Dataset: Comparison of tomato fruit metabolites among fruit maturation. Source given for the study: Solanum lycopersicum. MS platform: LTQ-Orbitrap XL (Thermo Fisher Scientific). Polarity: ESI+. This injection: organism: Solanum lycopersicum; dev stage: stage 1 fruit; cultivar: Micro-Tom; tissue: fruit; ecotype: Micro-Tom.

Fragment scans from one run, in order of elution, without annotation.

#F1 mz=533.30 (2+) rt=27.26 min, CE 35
# ABUNDANT (above 25% of base peak)
592.21,456.39
# LESS ABUNDANT (5-25%)
430.20,294.76,523.97
# LOW ABUNDANCE (below 5%)
443.07,324.82

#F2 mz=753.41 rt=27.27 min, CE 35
# ABUNDANT (above 25% of base peak)
592.04,591.19
# LESS ABUNDANT (5-25%)
447.90
# LOW ABUNDANCE (below 5%)
446.89

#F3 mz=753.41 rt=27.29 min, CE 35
# ABUNDANT (above 25% of base peak)
591.00
# LESS ABUNDANT (5-25%)
446.94
# LOW ABUNDANCE (below 5%)
397.01

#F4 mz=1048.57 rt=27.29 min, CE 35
# ABUNDANT (above 25% of base peak)
1048.26
# LESS ABUNDANT (5-25%)
1031.34,1030.30
# LOW ABUNDANCE (below 5%)
430.10,916.28,592.17,917.30,412.11

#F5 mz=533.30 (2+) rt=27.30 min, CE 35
# ABUNDANT (above 25% of base peak)
592.18
# LESS ABUNDANT (5-25%)
456.49,430.13,294.65,443.03
# LOW ABUNDANCE (below 5%)
324.61

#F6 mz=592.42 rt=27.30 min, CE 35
# ABUNDANT (above 25% of base peak)
592.23
# LOW ABUNDANCE (below 5%)
575.20,574.20

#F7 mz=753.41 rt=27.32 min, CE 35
# ABUNDANT (above 25% of base peak)
590.95
# LESS ABUNDANT (5-25%)
446.96

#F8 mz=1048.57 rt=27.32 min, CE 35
# ABUNDANT (above 25% of base peak)
1048.32
# LESS ABUNDANT (5-25%)
1031.34,1030.37
# LOW ABUNDANCE (below 5%)
430.15,916.30,592.19,917.40,412.20,886.26

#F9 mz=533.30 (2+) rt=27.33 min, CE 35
# ABUNDANT (above 25% of base peak)
592.19
# LESS ABUNDANT (5-25%)
456.45,294.66,430.10,442.60
# LOW ABUNDANCE (below 5%)
324.71

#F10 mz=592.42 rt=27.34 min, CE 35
# ABUNDANT (above 25% of base peak)
592.25
# LOW ABUNDANCE (below 5%)
575.21,574.15

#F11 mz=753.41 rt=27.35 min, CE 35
# ABUNDANT (above 25% of base peak)
590.91
# LESS ABUNDANT (5-25%)
446.89

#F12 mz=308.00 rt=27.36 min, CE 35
# ABUNDANT (above 25% of base peak)
307.68
# LOW ABUNDANCE (below 5%)
265.70,289.85,279.70

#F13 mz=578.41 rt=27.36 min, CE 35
# ABUNDANT (above 25% of base peak)
578.15
# LOW ABUNDANCE (below 5%)
561.22,560.24

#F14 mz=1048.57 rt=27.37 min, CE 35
# ABUNDANT (above 25% of base peak)
1048.31
# LESS ABUNDANT (5-25%)
1031.31,1030.35
# LOW ABUNDANCE (below 5%)
430.18,592.30,916.27,917.47,412.19,886.29

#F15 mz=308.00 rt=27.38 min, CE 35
# ABUNDANT (above 25% of base peak)
307.66
# LOW ABUNDANCE (below 5%)
265.71,289.83,279.78,290.79,266.76,243.89,272.88

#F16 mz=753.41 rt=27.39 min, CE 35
# ABUNDANT (above 25% of base peak)
590.95
# LESS ABUNDANT (5-25%)
446.85

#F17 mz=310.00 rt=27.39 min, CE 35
# ABUNDANT (above 25% of base peak)
309.67
# LOW ABUNDANCE (below 5%)
267.71,281.82,291.90

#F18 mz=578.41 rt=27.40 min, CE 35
# ABUNDANT (above 25% of base peak)
578.17
# LOW ABUNDANCE (below 5%)
561.19,560.01

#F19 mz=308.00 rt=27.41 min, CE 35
# ABUNDANT (above 25% of base peak)
307.69
# LOW ABUNDANCE (below 5%)
265.61

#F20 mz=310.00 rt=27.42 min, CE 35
# ABUNDANT (above 25% of base peak)
309.67
# LOW ABUNDANCE (below 5%)
267.76,281.85

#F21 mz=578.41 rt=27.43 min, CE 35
# ABUNDANT (above 25% of base peak)
578.17
# LOW ABUNDANCE (below 5%)
561.29,560.24

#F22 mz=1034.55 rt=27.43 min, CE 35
# ABUNDANT (above 25% of base peak)
1034.32
# LESS ABUNDANT (5-25%)
1017.36,1016.29,416.15,578.17
# LOW ABUNDANCE (below 5%)
902.27,903.25,398.08,872.22

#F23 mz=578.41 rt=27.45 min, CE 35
# ABUNDANT (above 25% of base peak)
578.23
# LOW ABUNDANCE (below 5%)
561.20,560.19,549.11

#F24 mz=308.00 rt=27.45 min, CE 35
# ABUNDANT (above 25% of base peak)
307.70
# LOW ABUNDANCE (below 5%)
265.66

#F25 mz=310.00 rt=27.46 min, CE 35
# ABUNDANT (above 25% of base peak)
309.70
# LOW ABUNDANCE (below 5%)
267.62,291.95,281.84

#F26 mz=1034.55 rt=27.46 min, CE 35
# ABUNDANT (above 25% of base peak)
1034.29
# LESS ABUNDANT (5-25%)
1017.28,1016.28,416.12,578.17
# LOW ABUNDANCE (below 5%)
902.28,872.21,903.30,398.11

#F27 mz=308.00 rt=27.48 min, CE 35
# ABUNDANT (above 25% of base peak)
307.67
# LOW ABUNDANCE (below 5%)
265.67,289.84,279.80

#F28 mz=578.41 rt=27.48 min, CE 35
# ABUNDANT (above 25% of base peak)
578.19
# LOW ABUNDANCE (below 5%)
561.33,560.25

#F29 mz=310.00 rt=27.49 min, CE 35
# ABUNDANT (above 25% of base peak)
309.70
# LOW ABUNDANCE (below 5%)
267.76,291.82,281.77

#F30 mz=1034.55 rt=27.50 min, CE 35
# ABUNDANT (above 25% of base peak)
1034.26
# LESS ABUNDANT (5-25%)
1017.35,1016.30,416.15,578.13
# LOW ABUNDANCE (below 5%)
902.32,903.29,872.25,398.14,417.11

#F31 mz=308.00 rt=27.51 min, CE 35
# ABUNDANT (above 25% of base peak)
307.71
# LOW ABUNDANCE (below 5%)
265.71

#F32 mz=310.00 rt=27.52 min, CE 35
# ABUNDANT (above 25% of base peak)
309.71
# LOW ABUNDANCE (below 5%)
267.71,281.86

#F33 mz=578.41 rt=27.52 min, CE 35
# ABUNDANT (above 25% of base peak)
578.18
# LOW ABUNDANCE (below 5%)
561.19,560.15

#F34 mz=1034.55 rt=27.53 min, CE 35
# ABUNDANT (above 25% of base peak)
1034.27
# LESS ABUNDANT (5-25%)
1017.30,1016.34,416.11,578.19
# LOW ABUNDANCE (below 5%)
902.20,872.32,398.08,903.37,417.17,560.21

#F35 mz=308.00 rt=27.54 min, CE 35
# ABUNDANT (above 25% of base peak)
307.69
# LOW ABUNDANCE (below 5%)
265.66,289.88,279.78

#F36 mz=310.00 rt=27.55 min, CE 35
# ABUNDANT (above 25% of base peak)
309.75
# LOW ABUNDANCE (below 5%)
267.65,281.85,291.72

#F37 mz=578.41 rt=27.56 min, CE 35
# ABUNDANT (above 25% of base peak)
578.24
# LOW ABUNDANCE (below 5%)
561.20,560.20

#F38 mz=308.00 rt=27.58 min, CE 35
# ABUNDANT (above 25% of base peak)
307.74
# LOW ABUNDANCE (below 5%)
265.68,279.85

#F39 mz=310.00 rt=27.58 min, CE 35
# ABUNDANT (above 25% of base peak)
309.71
# LOW ABUNDANCE (below 5%)
267.64

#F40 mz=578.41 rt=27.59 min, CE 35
# ABUNDANT (above 25% of base peak)
578.20
# LOW ABUNDANCE (below 5%)
561.35,560.53

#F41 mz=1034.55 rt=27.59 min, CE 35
# ABUNDANT (above 25% of base peak)
1034.26
# LESS ABUNDANT (5-25%)
1017.34,1016.31,416.09,578.18
# LOW ABUNDANCE (below 5%)
902.26,398.20,872.14,903.38,417.08,579.24

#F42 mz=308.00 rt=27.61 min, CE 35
# ABUNDANT (above 25% of base peak)
307.72
# LOW ABUNDANCE (below 5%)
265.65,289.77,279.85

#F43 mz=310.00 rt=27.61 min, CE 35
# ABUNDANT (above 25% of base peak)
309.72
# LOW ABUNDANCE (below 5%)
267.74,291.95,281.86

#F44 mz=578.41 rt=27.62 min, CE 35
# ABUNDANT (above 25% of base peak)
578.22
# LOW ABUNDANCE (below 5%)
561.23,560.15

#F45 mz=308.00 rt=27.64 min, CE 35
# ABUNDANT (above 25% of base peak)
307.71
# LOW ABUNDANCE (below 5%)
265.64,289.88,279.80

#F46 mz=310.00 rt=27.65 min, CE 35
# ABUNDANT (above 25% of base peak)
309.66
# LOW ABUNDANCE (below 5%)
267.61,281.78,291.86,300.71

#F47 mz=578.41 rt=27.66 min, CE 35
# ABUNDANT (above 25% of base peak)
578.14
# LOW ABUNDANCE (below 5%)
561.20,560.16

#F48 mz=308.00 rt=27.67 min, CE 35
# ABUNDANT (above 25% of base peak)
307.71
# LOW ABUNDANCE (below 5%)
265.66,279.87,289.78

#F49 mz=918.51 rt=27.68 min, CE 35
# ABUNDANT (above 25% of base peak)
918.19,900.28,901.20,432.04
# LESS ABUNDANT (5-25%)
594.11,756.18,414.10,576.09,738.22
# LOW ABUNDANCE (below 5%)
757.24

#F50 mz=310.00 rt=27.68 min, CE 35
# ABUNDANT (above 25% of base peak)
309.73
# LOW ABUNDANCE (below 5%)
267.68,281.74

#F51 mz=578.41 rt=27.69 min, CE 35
# ABUNDANT (above 25% of base peak)
578.17
# LOW ABUNDANCE (below 5%)
561.08,560.07

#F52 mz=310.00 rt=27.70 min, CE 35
# ABUNDANT (above 25% of base peak)
309.72
# LOW ABUNDANCE (below 5%)
267.73,281.83,291.84

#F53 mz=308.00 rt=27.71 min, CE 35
# ABUNDANT (above 25% of base peak)
307.71
# LOW ABUNDANCE (below 5%)
265.67,289.82

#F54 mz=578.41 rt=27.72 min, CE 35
# ABUNDANT (above 25% of base peak)
578.16
# LOW ABUNDANCE (below 5%)
561.13,560.17

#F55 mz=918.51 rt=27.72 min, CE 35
# ABUNDANT (above 25% of base peak)
918.20,900.21,901.22
# LESS ABUNDANT (5-25%)
432.03,594.14,756.13,414.04,576.16,738.13
# LOW ABUNDANCE (below 5%)
757.26,739.27

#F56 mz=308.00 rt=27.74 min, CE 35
# ABUNDANT (above 25% of base peak)
307.67
# LOW ABUNDANCE (below 5%)
265.73,279.79,289.77

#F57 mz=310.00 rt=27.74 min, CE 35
# ABUNDANT (above 25% of base peak)
309.66
# LOW ABUNDANCE (below 5%)
267.63,281.69,292.01,263.80

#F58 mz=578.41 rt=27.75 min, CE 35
# ABUNDANT (above 25% of base peak)
578.15
# LOW ABUNDANCE (below 5%)
561.17,560.12,549.59

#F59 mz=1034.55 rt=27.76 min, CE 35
# ABUNDANT (above 25% of base peak)
1034.24
# LESS ABUNDANT (5-25%)
1016.33,1017.31,416.09,578.16
# LOW ABUNDANCE (below 5%)
902.29,903.36,872.19,398.10,417.24

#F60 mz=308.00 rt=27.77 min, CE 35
# ABUNDANT (above 25% of base peak)
307.73
# LOW ABUNDANCE (below 5%)
265.67,279.81,289.85

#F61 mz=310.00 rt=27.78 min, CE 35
# ABUNDANT (above 25% of base peak)
309.67
# LOW ABUNDANCE (below 5%)
267.73,291.93,281.82

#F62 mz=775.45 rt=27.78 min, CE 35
# ABUNDANT (above 25% of base peak)
612.73,450.76,594.55
# LESS ABUNDANT (5-25%)
433.01,611.99,756.74,576.74,414.90

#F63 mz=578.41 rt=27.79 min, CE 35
# ABUNDANT (above 25% of base peak)
578.18
# LOW ABUNDANCE (below 5%)
561.15,560.10

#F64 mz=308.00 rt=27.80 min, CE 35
# ABUNDANT (above 25% of base peak)
307.67
# LOW ABUNDANCE (below 5%)
265.64,289.84,279.72

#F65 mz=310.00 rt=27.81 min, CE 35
# ABUNDANT (above 25% of base peak)
309.70
# LOW ABUNDANCE (below 5%)
267.66,291.85

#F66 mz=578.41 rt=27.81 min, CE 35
# ABUNDANT (above 25% of base peak)
578.20
# LOW ABUNDANCE (below 5%)
561.22,560.14

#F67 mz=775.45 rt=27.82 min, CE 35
# ABUNDANT (above 25% of base peak)
612.65,450.89
# LESS ABUNDANT (5-25%)
594.80,432.86,576.74,756.77,611.86,414.98,450.24
# LOW ABUNDANCE (below 5%)
767.19

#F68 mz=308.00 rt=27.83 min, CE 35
# ABUNDANT (above 25% of base peak)
307.73
# LOW ABUNDANCE (below 5%)
265.66,289.90

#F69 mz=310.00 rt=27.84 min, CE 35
# ABUNDANT (above 25% of base peak)
309.67
# LOW ABUNDANCE (below 5%)
267.72,281.80,291.76

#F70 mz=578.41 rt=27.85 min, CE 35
# ABUNDANT (above 25% of base peak)
578.19
# LOW ABUNDANCE (below 5%)
561.24,560.24,548.81

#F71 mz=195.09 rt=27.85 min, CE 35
# ABUNDANT (above 25% of base peak)
194.79

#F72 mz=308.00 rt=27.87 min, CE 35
# ABUNDANT (above 25% of base peak)
307.74
# LOW ABUNDANCE (below 5%)
265.74

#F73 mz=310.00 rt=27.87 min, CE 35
# ABUNDANT (above 25% of base peak)
309.67
# LOW ABUNDANCE (below 5%)
267.70,281.77

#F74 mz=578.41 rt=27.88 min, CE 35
# ABUNDANT (above 25% of base peak)
578.17
# LOW ABUNDANCE (below 5%)
561.19,560.19

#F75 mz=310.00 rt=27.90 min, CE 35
# ABUNDANT (above 25% of base peak)
309.69
# LOW ABUNDANCE (below 5%)
267.73,281.79

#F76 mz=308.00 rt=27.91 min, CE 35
# ABUNDANT (above 25% of base peak)
307.67
# LOW ABUNDANCE (below 5%)
265.66,290.07

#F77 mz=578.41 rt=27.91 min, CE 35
# ABUNDANT (above 25% of base peak)
578.17
# LOW ABUNDANCE (below 5%)
561.21,560.18,549.42,520.87

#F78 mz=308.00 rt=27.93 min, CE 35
# ABUNDANT (above 25% of base peak)
307.73
# LOW ABUNDANCE (below 5%)
265.65

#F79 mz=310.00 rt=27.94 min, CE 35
# ABUNDANT (above 25% of base peak)
309.70
# LOW ABUNDANCE (below 5%)
267.73,291.83,281.74

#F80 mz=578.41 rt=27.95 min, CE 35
# ABUNDANT (above 25% of base peak)
578.21
# LOW ABUNDANCE (below 5%)
561.13,560.02,549.33

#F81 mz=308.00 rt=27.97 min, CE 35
# ABUNDANT (above 25% of base peak)
307.70
# LOW ABUNDANCE (below 5%)
265.68,289.76,279.85

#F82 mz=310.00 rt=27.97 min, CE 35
# ABUNDANT (above 25% of base peak)
309.69
# LOW ABUNDANCE (below 5%)
267.59,281.71

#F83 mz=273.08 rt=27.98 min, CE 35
# ABUNDANT (above 25% of base peak)
272.81
# LOW ABUNDANCE (below 5%)
254.80

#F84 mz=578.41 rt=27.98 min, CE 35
# ABUNDANT (above 25% of base peak)
578.23
# LOW ABUNDANCE (below 5%)
561.24,560.12,549.62,548.71

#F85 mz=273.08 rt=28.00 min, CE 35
# ABUNDANT (above 25% of base peak)
272.79
# LOW ABUNDANCE (below 5%)
254.77

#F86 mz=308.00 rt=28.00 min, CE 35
# ABUNDANT (above 25% of base peak)
307.69
# LOW ABUNDANCE (below 5%)
265.70

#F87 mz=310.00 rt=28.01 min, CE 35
# ABUNDANT (above 25% of base peak)
309.69
# LOW ABUNDANCE (below 5%)
267.71,281.71,291.85

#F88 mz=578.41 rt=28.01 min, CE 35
# ABUNDANT (above 25% of base peak)
578.16
# LOW ABUNDANCE (below 5%)
561.22,560.14,549.41,571.31

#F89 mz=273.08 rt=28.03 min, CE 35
# ABUNDANT (above 25% of base peak)
272.77

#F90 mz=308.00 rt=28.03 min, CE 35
# ABUNDANT (above 25% of base peak)
307.73
# LOW ABUNDANCE (below 5%)
265.62,279.90

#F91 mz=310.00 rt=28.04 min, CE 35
# ABUNDANT (above 25% of base peak)
309.69
# LOW ABUNDANCE (below 5%)
267.64,291.93
